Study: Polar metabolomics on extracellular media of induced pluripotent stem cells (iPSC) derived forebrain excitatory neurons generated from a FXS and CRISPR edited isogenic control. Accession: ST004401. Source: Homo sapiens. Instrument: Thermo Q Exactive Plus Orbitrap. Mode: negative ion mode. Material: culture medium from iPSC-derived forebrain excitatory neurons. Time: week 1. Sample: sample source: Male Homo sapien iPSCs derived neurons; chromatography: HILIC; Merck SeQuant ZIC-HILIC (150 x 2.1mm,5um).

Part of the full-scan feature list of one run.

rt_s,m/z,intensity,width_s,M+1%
429,278.074,3.1e4,14,-
430,135.019,6.7e4,47,-
430,115.014,5.9e4,23,-
430,131.043,4.7e4,6,-
430,170.081,4.2e4,16,-
430,72.008,3.7e4,6,-
430,278.061,3.6e4,7,-
430,139.014,3.6e4,7,-
430,182.056,3.5e4,6,-
430,192.077,3.4e4,12,-
430,134.054,3.2e4,7,-
430,148.043,3.1e4,9,-
432,130.081,4.3e4,6,-
432,90.026,4.1e4,23,-
432,162.055,3.7e4,27,-
432,251.101,3.2e4,9,-
433,342.120,9.0e4,12,-
433,215.068,6.8e4,27,-
433,116.075,4.9e4,13,-
433,158.126,3.0e4,10,-
434,216.089,2.2e5,63,-
434,228.932,6.7e4,15,-
434,291.016,5.2e4,16,-
434,80.010,3.7e4,20,-
436,90.970,2.4e5,88,-
436,172.097,1.7e5,25,-
436,168.049,5.0e4,24,-
436,190.062,4.9e4,20,-
436,108.032,4.6e4,12,-
436,137.054,3.1e4,7,-
437,117.020,1.2e5,12,-
437,162.959,1.2e5,16,-
437,155.035,1.1e5,36,-
437,100.984,7.6e4,42,-
437,180.957,6.6e4,14,-
437,222.098,5.8e4,7,-
437,122.966,5.1e4,19,-
437,119.035,4.9e4,6,-
437,71.012,4.6e4,23,-
437,187.098,4.3e4,16,-
437,137.071,4.1e4,10,-
437,123.030,4.1e4,9,-
437,173.957,4.0e4,16,-
437,240.871,3.9e4,27,-
437,136.039,3.4e4,20,-
437,83.013,3.0e4,6,-
438,262.908,3.1e4,10,-
439,194.905,5.4e4,30,-
439,174.954,3.6e4,9,-
439,124.039,3.6e4,22,-
439,140.965,3.3e4,12,-
439,234.872,3.3e4,14,-
440,164.038,1.2e5,10,-
440,206.046,5.5e4,19,-
440,143.070,4.8e4,30,-
440,167.107,3.9e4,7,-
440,115.002,3.9e4,23,-
440,180.033,3.8e4,7,-
440,123.901,3.6e4,19,-
442,156.942,7.9e4,17,-
442,90.932,4.3e4,27,-
442,222.915,3.9e4,13,-
442,196.935,3.5e4,7,-
443,79.029,5.7e4,20,-
443,207.088,4.4e4,16,-
443,103.039,3.4e4,16,-
443,78.966,3.3e4,19,-
443,96.044,3.2e4,7,-
445,257.819,5.4e4,6,-
445,192.077,4.2e4,10,-
445,255.822,4.1e4,6,-
445,189.041,3.5e4,9,-
445,92.032,3.3e4,13,-
446,119.946,6.1e4,13,-
446,167.020,3.8e4,13,-
447,142.916,3.6e4,6,-
449,122.071,1.3e5,16,-
449,117.019,1.1e5,7,-
449,197.083,6.1e4,49,-
449,76.003,5.9e4,10,-
449,84.027,3.2e4,19,-
449,258.982,3.0e4,7,-
450,209.787,1.1e5,10,-
450,169.833,1.0e5,12,-
450,207.789,6.7e4,9,-
450,171.831,6.6e4,25,-
450,84.019,5.5e4,6,-
450,94.040,5.2e4,12,-
450,329.153,5.0e4,12,-
450,211.784,4.3e4,9,-
450,160.070,4.1e4,10,-
450,100.003,4.0e4,19,-
450,136.014,3.0e4,10,-
451,254.882,5.3e4,9,-
451,258.837,3.3e4,10,-
452,199.804,1.8e5,27,-
452,212.883,9.7e4,22,-
452,252.884,6.3e4,9,-
452,104.024,6.0e4,10,-
452,208.789,5.6e4,10,-
452,201.802,4.3e4,16,-
452,216.036,3.3e4,10,-
452,141.030,3.0e4,7,-
453,295.097,2.5e5,12,11
453,328.169,2.4e5,13,24
453,136.891,1.8e5,29,-
453,166.061,1.3e5,49,-
453,260.998,1.0e5,8,-
453,417.180,6.7e4,14,23
453,137.046,6.4e4,12,-
453,128.899,4.8e4,10,-
453,212.928,4.6e4,14,-
453,239.003,4.0e4,6,-
453,353.056,4.0e4,10,-
453,214.880,3.9e4,13,-
453,236.799,3.2e4,6,-
453,234.803,3.1e4,6,-
455,160.841,2.4e5,25,-
455,209.934,1.8e5,19,-
455,89.013,1.3e5,38,-
455,151.062,7.9e4,17,-
455,211.931,7.9e4,16,-
455,329.923,7.6e4,13,-
455,174.860,7.5e4,19,-
455,215.093,6.7e4,6,-
455,132.039,6.3e4,16,-
455,172.051,5.7e4,36,-
455,201.089,5.7e4,36,-
455,289.070,5.3e4,9,-
455,146.046,4.8e4,10,-
455,158.054,4.7e4,10,-
455,215.056,4.5e4,17,-
455,212.057,4.3e4,10,-
455,206.791,4.3e4,9,-
455,214.109,4.1e4,6,-
455,277.931,3.9e4,14,-
455,197.057,3.8e4,6,-
455,251.107,1.6e5,12,8
456,377.086,2.7e5,23,-
456,138.874,2.3e5,13,-
456,157.907,1.9e5,16,-
456,110.024,1.3e5,117,-
456,314.086,9.8e4,9,8
456,143.035,9.6e4,12,-
456,150.886,9.5e4,20,-
456,262.996,8.4e4,10,-
456,148.062,7.1e4,10,-
456,217.072,6.9e4,6,-
456,199.953,4.5e4,7,-
456,217.084,4.3e4,16,-
456,414.129,3.9e4,7,-
456,238.084,3.6e4,13,-
456,221.067,3.3e4,4,-
456,235.074,3.0e4,6,-
456,229.049,3.0e4,6,-
456,275.936,5.7e4,12,-
456,259.921,4.1e4,13,-
458,258.921,2.6e5,14,-
458,230.103,2.6e5,11,12
458,136.876,2.3e5,16,-
458,276.932,2.2e5,14,-
458,188.092,1.5e5,12,-
458,175.024,1.4e5,12,-
458,274.094,1.2e5,10,21
458,336.899,1.1e5,13,21
458,154.946,9.7e4,16,-
458,248.114,9.0e4,9,-
458,311.912,8.7e4,14,-
458,112.922,8.5e4,16,-
458,197.957,7.5e4,13,-
458,252.942,7.5e4,13,-
458,257.925,6.8e4,12,-
458,144.865,6.7e4,14,-
458,259.985,6.3e4,6,-
458,346.879,6.2e4,10,-
458,145.061,6.1e4,12,-
458,289.909,5.7e4,13,-
458,176.858,5.6e4,13,-
458,179.859,5.3e4,19,-
458,72.992,5.0e4,12,-
458,286.047,4.9e4,12,-
458,311.902,4.4e4,10,-
458,260.787,4.1e4,10,-
458,234.930,3.9e4,13,-
458,328.081,3.2e4,4,-
458,295.050,3.7e4,13,-
459,364.889,1.7e5,12,20
459,152.883,1.0e5,17,-
459,406.903,1.0e5,13,-
459,110.925,9.8e4,17,-
459,200.806,8.6e4,17,-
459,350.050,8.4e4,7,18
459,140.871,7.8e4,13,-
459,288.877,5.7e4,10,-
459,103.002,4.4e4,7,-
459,254.939,4.2e4,4,-
459,261.982,3.5e4,12,-
459,326.760,3.5e4,9,-
459,286.880,7.5e4,10,-
461,134.883,2.5e5,10,-
